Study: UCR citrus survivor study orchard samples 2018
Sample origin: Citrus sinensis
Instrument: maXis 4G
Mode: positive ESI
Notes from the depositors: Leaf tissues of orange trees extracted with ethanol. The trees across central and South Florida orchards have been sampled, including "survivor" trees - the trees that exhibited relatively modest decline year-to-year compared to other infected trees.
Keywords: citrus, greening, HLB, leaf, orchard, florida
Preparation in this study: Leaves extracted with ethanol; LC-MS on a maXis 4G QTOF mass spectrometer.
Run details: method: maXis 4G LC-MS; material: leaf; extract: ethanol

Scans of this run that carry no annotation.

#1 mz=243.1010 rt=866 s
m/z (Th) | abundance
100.075 | 18
128.064 | 17
131.050 | 19
133.978 | 16
135.990 | 13
144.058 | 18
145.066 | 26
159.038 | 12
161.059 | 17
175.045 | 25
187.040 | 39
189.054 | 43
190.058 | 14
200.047 | 12
201.085 | 15
209.121 | 12
238.883 | 15
243.104 | 100

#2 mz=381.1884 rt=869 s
m/z (Th) | abundance
97.066 | 33
121.066 | 28
123.039 | 40
137.059 | 62
163.080 | 29
175.079 | 26
179.072 | 25
181.085 | 42
209.080 | 39
215.032 | 33
257.082 | 43
293.139 | 30
313.144 | 52
314.147 | 45
321.174 | 25
321.229 | 38
379.169 | 46
379.204 | 100

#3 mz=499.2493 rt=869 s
m/z (Th) | abundance
165.051 | 19
193.082 | 19
209.080 | 16
226.951 | 34
237.107 | 11
251.121 | 13
253.147 | 11
267.118 | 14
342.128 | 14
362.932 | 18
369.188 | 19
371.177 | 15
423.236 | 22
477.235 | 13
496.271 | 16
497.193 | 15
497.237 | 100
499.253 | 37

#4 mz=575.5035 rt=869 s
m/z (Th) | abundance
81.033 | 31
206.978 | 19
235.092 | 26
243.174 | 23
254.146 | 27
254.851 | 19
272.960 | 22
345.241 | 28
349.154 | 31
381.189 | 21
501.269 | 20
572.283 | 29
573.173 | 24
573.282 | 46
573.318 | 49
573.509 | 22
573.556 | 30
575.498 | 100

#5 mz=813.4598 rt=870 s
m/z (Th) | abundance
170.974 | 15
226.947 | 9
301.218 | 10
443.254 | 10
463.255 | 8
466.242 | 10
489.234 | 10
498.900 | 7
623.412 | 6
743.460 | 13
745.405 | 7
745.474 | 100
746.476 | 35
747.407 | 8
747.480 | 19
811.460 | 19
811.519 | 8
813.459 | 28

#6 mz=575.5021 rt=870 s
m/z (Th) | abundance
111.103 | 43
125.060 | 66
125.133 | 40
165.048 | 39
195.091 | 39
197.077 | 42
226.959 | 74
237.109 | 44
252.069 | 55
309.130 | 41
317.169 | 59
335.145 | 49
345.240 | 61
349.138 | 61
446.339 | 45
573.304 | 49
573.419 | 45
573.493 | 100

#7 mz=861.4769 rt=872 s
m/z (Th) | abundance
127.040 | 4
197.073 | 4
198.977 | 6
237.117 | 4
270.987 | 8
301.218 | 5
302.218 | 4
323.201 | 4
329.031 | 21
526.078 | 4
583.252 | 20
584.255 | 8
605.235 | 33
606.246 | 16
745.468 | 9
827.479 | 4
858.209 | 4
861.479 | 100

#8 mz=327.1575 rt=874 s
m/z (Th) | abundance
90.976 | 36
155.088 | 10
184.054 | 7
227.077 | 18
229.095 | 10
239.066 | 9
253.086 | 13
255.064 | 9
255.117 | 10
256.082 | 9
271.093 | 13
272.102 | 8
279.165 | 9
281.115 | 13
285.112 | 25
312.329 | 9
325.168 | 9
327.162 | 100

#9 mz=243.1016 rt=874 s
m/z (Th) | abundance
107.966 | 18
115.056 | 32
123.120 | 18
131.049 | 20
133.975 | 18
135.972 | 19
143.045 | 18
145.068 | 23
152.059 | 23
159.037 | 17
160.050 | 28
161.061 | 21
171.045 | 23
183.080 | 26
185.062 | 18
189.055 | 59
202.060 | 26
243.099 | 100

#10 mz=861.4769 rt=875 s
m/z (Th) | abundance
182.968 | 2
198.967 | 3
226.950 | 5
270.986 | 11
327.017 | 2
329.029 | 19
330.031 | 3
362.933 | 2
388.852 | 2
583.258 | 21
584.253 | 2
585.264 | 3
605.237 | 17
606.238 | 6
607.242 | 5
791.475 | 7
792.492 | 3
861.476 | 100

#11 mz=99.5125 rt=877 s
m/z (Th) | abundance
79.993 | 3
88.004 | 78
89.002 | 10
97.011 | 100
98.006 | 30

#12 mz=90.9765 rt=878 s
m/z (Th) | abundance
78.999 | 34
83.997 | 6
84.945 | 6
88.004 | 100
89.002 | 7
90.976 | 2

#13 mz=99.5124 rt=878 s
m/z (Th) | abundance
76.927 | 5
78.999 | 18
79.999 | 4
82.995 | 7
83.999 | 12
88.004 | 83
89.003 | 22
93.004 | 3
94.944 | 4
97.009 | 100
97.983 | 5
98.006 | 59

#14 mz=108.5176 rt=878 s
m/z (Th) | abundance
79.001 | 22
84.001 | 13
86.009 | 13
87.005 | 100
89.007 | 15
92.051 | 17
94.011 | 15
96.009 | 14
97.011 | 18
98.014 | 81

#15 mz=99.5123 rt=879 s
m/z (Th) | abundance
78.999 | 18
79.996 | 7
83.935 | 2
83.998 | 8
84.992 | 1
87.003 | 2
88.004 | 77
89.002 | 32
93.002 | 4
94.942 | 2
96.012 | 4
97.010 | 100
97.956 | 3
98.007 | 27

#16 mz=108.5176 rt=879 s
m/z (Th) | abundance
77.002 | 4
77.998 | 7
82.998 | 5
85.006 | 7
86.007 | 8
86.973 | 3
87.004 | 100
88.005 | 25
89.007 | 7
89.958 | 3
95.012 | 15
96.009 | 54
97.009 | 19
98.015 | 22
99.013 | 3
105.016 | 7
106.014 | 5
107.017 | 8

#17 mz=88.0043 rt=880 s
m/z (Th) | abundance
78.000 | 27
79.018 | 23
85.008 | 38
86.006 | 100

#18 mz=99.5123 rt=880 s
m/z (Th) | abundance
78.000 | 2
78.951 | 2
78.999 | 10
79.996 | 4
81.935 | 2
83.999 | 3
86.957 | 2
87.005 | 29
88.004 | 63
88.025 | 5
89.003 | 13
90.003 | 3
90.948 | 2
91.993 | 2
93.001 | 3
96.009 | 21
97.009 | 100
98.007 | 26

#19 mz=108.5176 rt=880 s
m/z (Th) | abundance
77.000 | 1
77.999 | 28
79.000 | 3
82.997 | 2
83.997 | 2
86.006 | 4
87.004 | 100
87.027 | 2
88.004 | 4
90.949 | 1
95.011 | 3
96.009 | 64
97.011 | 4
97.996 | 2
98.015 | 5
99.948 | 5
105.015 | 9
106.015 | 2

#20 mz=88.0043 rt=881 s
m/z (Th) | abundance
77.000 | 8
77.999 | 100
80.939 | 7
82.995 | 10
83.995 | 12
86.007 | 65
88.005 | 11

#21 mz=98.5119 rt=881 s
m/z (Th) | abundance
77.998 | 9
78.999 | 6
82.995 | 3
84.947 | 1
87.004 | 100
88.004 | 12
90.950 | 2
95.012 | 4
96.009 | 43
97.011 | 26

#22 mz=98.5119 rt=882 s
m/z (Th) | abundance
77.998 | 7
78.999 | 3
84.096 | 2
87.004 | 100
87.060 | 1
87.983 | 2
88.004 | 9
89.004 | 2
89.963 | 2
90.945 | 2
95.984 | 3
96.009 | 73
97.009 | 17

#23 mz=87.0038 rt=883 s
m/z (Th) | abundance
76.997 | 82
87.005 | 100

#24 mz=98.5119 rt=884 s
m/z (Th) | abundance
76.940 | 1
77.999 | 21
78.999 | 1
82.996 | 3
86.006 | 3
87.004 | 100
88.007 | 6
90.945 | 2
95.013 | 3
96.009 | 87
97.006 | 5

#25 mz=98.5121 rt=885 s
m/z (Th) | abundance
77.001 | 2
77.998 | 15
79.996 | 2
82.999 | 2
83.997 | 2
86.009 | 4
87.004 | 100
87.033 | 2
88.005 | 12
90.946 | 3
92.003 | 2
92.999 | 2
94.967 | 2
95.014 | 1
96.009 | 67
97.009 | 9

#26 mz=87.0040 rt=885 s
m/z (Th) | abundance
86.008 | 100
86.971 | 14
87.005 | 67

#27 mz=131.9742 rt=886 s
m/z (Th) | abundance
79.996 | 26
84.959 | 46
86.097 | 79
90.903 | 52
98.013 | 28
99.002 | 23
103.956 | 26
104.957 | 21
109.028 | 24
112.954 | 23
116.967 | 32
117.938 | 33
118.944 | 23
121.968 | 36
122.019 | 100
124.953 | 22
125.988 | 27
131.976 | 40

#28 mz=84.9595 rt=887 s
m/z (Th) | abundance
84.960 | 100

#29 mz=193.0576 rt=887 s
m/z (Th) | abundance
89.964 | 13
114.005 | 15
115.029 | 14
123.965 | 26
135.045 | 26
137.042 | 14
142.010 | 12
152.028 | 53
155.085 | 27
157.064 | 19
160.048 | 16
161.038 | 100
168.994 | 13
170.041 | 65
170.976 | 15
171.048 | 20
179.049 | 46
182.918 | 13

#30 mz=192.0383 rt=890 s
m/z (Th) | abundance
107.934 | 30
118.074 | 31
123.963 | 85
125.013 | 43
125.944 | 38
128.949 | 68
141.009 | 43
146.958 | 51
150.935 | 29
160.018 | 59
163.081 | 29
167.952 | 58
172.028 | 60
176.046 | 36
178.059 | 32
181.025 | 40
185.055 | 100
187.038 | 48

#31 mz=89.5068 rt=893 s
m/z (Th) | abundance
77.999 | 24
81.937 | 1
82.997 | 5
86.007 | 1
87.004 | 100
88.004 | 2

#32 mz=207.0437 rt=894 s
m/z (Th) | abundance
84.960 | 100
85.050 | 8
111.047 | 8
125.985 | 31
137.964 | 7
141.985 | 22
143.996 | 25
146.964 | 12
162.006 | 7
175.034 | 8
177.042 | 9
182.016 | 10
185.061 | 9
185.949 | 8
194.050 | 8
195.117 | 8
196.037 | 10
204.973 | 9

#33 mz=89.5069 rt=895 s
m/z (Th) | abundance
77.999 | 17
79.000 | 1
82.997 | 4
86.006 | 3
87.004 | 100
88.005 | 2

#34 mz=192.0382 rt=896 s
m/z (Th) | abundance
128.952 | 80
131.979 | 26
132.022 | 31
135.041 | 47
146.958 | 35
148.992 | 31
150.014 | 26
151.953 | 32
159.045 | 33
164.969 | 32
167.950 | 32
167.983 | 43
168.028 | 27
168.951 | 29
170.041 | 56
172.025 | 45
185.060 | 44
192.037 | 100

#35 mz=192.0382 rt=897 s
m/z (Th) | abundance
121.966 | 33
128.949 | 25
129.072 | 18
146.959 | 23
147.997 | 22
148.954 | 17
149.940 | 18
152.030 | 18
155.087 | 21
163.018 | 17
164.986 | 18
167.953 | 18
170.976 | 16
180.950 | 17
183.080 | 20
185.057 | 78
190.085 | 20
192.037 | 100

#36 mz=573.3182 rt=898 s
m/z (Th) | abundance
183.099 | 7
213.054 | 11
243.072 | 6
243.174 | 14
251.073 | 9
258.087 | 12
265.082 | 6
275.003 | 6
303.030 | 8
327.155 | 6
329.017 | 6
345.241 | 100
346.246 | 13
349.142 | 48
350.147 | 7
361.037 | 21
427.125 | 6
519.130 | 6

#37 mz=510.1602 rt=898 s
m/z (Th) | abundance
213.050 | 2
251.068 | 42
252.076 | 5
259.100 | 3
265.085 | 27
266.087 | 4
267.097 | 7
268.986 | 3
269.083 | 2
270.076 | 3
281.078 | 100
282.083 | 10
283.088 | 7
299.088 | 15
300.093 | 3
379.122 | 3
391.412 | 3
442.430 | 3

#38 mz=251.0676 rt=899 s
m/z (Th) | abundance
110.952 | 9
114.964 | 9
115.078 | 10
123.041 | 18
168.928 | 12
172.037 | 12
195.076 | 9
203.023 | 10
213.052 | 14
218.059 | 11
220.061 | 9
221.066 | 10
224.926 | 16
226.923 | 60
229.086 | 18
244.937 | 9
248.044 | 12
251.065 | 100

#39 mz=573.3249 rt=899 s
m/z (Th) | abundance
81.030 | 5
81.070 | 5
125.054 | 6
126.066 | 4
143.072 | 4
213.052 | 7
228.081 | 4
233.120 | 4
243.172 | 14
329.012 | 4
345.238 | 100
346.246 | 17
349.097 | 5
349.141 | 42
350.147 | 5
361.039 | 5
362.047 | 4
367.007 | 4

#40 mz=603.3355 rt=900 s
m/z (Th) | abundance
81.032 | 7
119.084 | 7
175.036 | 4
213.051 | 27
228.080 | 8
243.066 | 10
243.172 | 16
244.161 | 4
281.080 | 6
303.046 | 5
345.240 | 100
346.244 | 15
349.142 | 36
350.135 | 4
360.857 | 4
361.211 | 4
363.247 | 4
386.107 | 5

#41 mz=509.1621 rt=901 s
m/z (Th) | abundance
213.055 | 2
217.043 | 2
243.072 | 4
251.070 | 53
252.077 | 8
265.087 | 34
266.088 | 8
267.103 | 8
268.104 | 4
269.076 | 2
281.081 | 100
282.084 | 9
283.095 | 2
290.179 | 2
299.092 | 14
393.098 | 3
401.103 | 3
476.143 | 2
